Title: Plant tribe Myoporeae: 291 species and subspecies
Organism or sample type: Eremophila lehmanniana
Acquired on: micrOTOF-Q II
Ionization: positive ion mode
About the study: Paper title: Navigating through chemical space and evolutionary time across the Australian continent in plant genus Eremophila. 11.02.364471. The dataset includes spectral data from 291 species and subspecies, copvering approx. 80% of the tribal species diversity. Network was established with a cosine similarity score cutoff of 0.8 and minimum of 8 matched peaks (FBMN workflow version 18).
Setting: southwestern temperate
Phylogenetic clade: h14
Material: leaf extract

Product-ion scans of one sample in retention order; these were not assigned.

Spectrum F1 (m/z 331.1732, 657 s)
69.0695	224
109.1012	86
159.0785	100
170.0739	45
171.0783	88
185.0959	169
187.0746	76
199.0773	42
199.1137	59
203.0699	49
215.0690	492
216.0719	74
229.0835	999
230.0892	213
269.1884	52
313.1815	125

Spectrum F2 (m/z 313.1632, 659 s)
67.0526	73
69.0701	189
109.0995	145
157.0997	109
159.0783	92
167.0828	95
170.0714	172
171.0782	134
185.0928	300
187.0773	99
199.1133	84
211.1118	79
213.0877	87
215.0694	538
216.0743	104
229.0854	897
230.0861	165
254.0560	513
255.0674	68
282.0522	999
299.0553	78
300.0625	608

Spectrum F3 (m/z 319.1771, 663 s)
67.0542	507
69.0687	182
81.0684	124
85.0641	125
95.0842	116
109.1016	715
121.0640	103
145.0628	141
147.0787	122
157.0665	157
173.0624	170
175.0786	151
191.0684	235
193.0839	999
194.0893	136
203.0654	125
205.0818	149
217.0906	220
218.0904	120
219.0933	122
227.1050	137
231.1020	184

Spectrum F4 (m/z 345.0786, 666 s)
148.0535	50
203.1740	47
231.0703	54
244.1319	48
284.0670	182
285.0665	66
297.0268	47
312.0645	615
313.0635	134
315.0479	66
327.1647	53
329.0558	49
330.0742	999
331.0756	271

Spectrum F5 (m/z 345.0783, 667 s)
284.0724	210
285.0701	76
312.0623	575
313.0634	97
315.0486	54
329.0555	45
330.0716	999
331.0762	270

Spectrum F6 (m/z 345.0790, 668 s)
284.0710	180
312.0617	497
313.0645	100
329.0676	41
330.0734	999
331.0746	175

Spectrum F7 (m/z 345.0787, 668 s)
284.0675	326
285.0761	50
312.0617	598
313.0671	106
315.0386	58
329.0701	44
330.0721	999
331.0807	204

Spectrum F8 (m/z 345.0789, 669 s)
284.0659	258
285.0659	57
301.0588	44
312.0621	578
313.0642	76
329.0712	46
330.0710	999
331.0743	159

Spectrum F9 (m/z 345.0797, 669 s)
148.0848	40
284.0689	252
285.0858	103
312.0634	734
313.0615	137
315.0567	65
330.0726	999
331.0741	247
332.0820	44

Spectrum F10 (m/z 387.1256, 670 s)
83.0116	426
125.0586	133
225.0899	161
229.0485	511
230.0599	330
243.0674	218
245.0814	242
255.0653	114
256.0686	233
281.1160	300
282.1218	131
291.1128	139
307.0936	159
309.1102	882
310.1128	245
319.0977	247
322.0820	119
337.1091	999
338.1171	250
355.1176	100
369.1295	672
370.1385	146

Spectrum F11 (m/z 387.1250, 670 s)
83.0136	268
125.0593	116
225.0880	111
229.0517	405
230.0558	291
231.0672	101
243.0586	178
244.0671	99
245.0883	120
253.1194	108
255.0621	163
256.0951	147
281.1220	340
291.0937	104
307.0948	205
309.1120	831
310.1105	214
319.0945	173
337.1063	999
338.1160	215
369.1368	475
370.1324	120

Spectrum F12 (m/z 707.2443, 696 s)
319.1926	376
501.1806	284
629.2246	225
630.2454	210
689.2736	999
690.2411	317
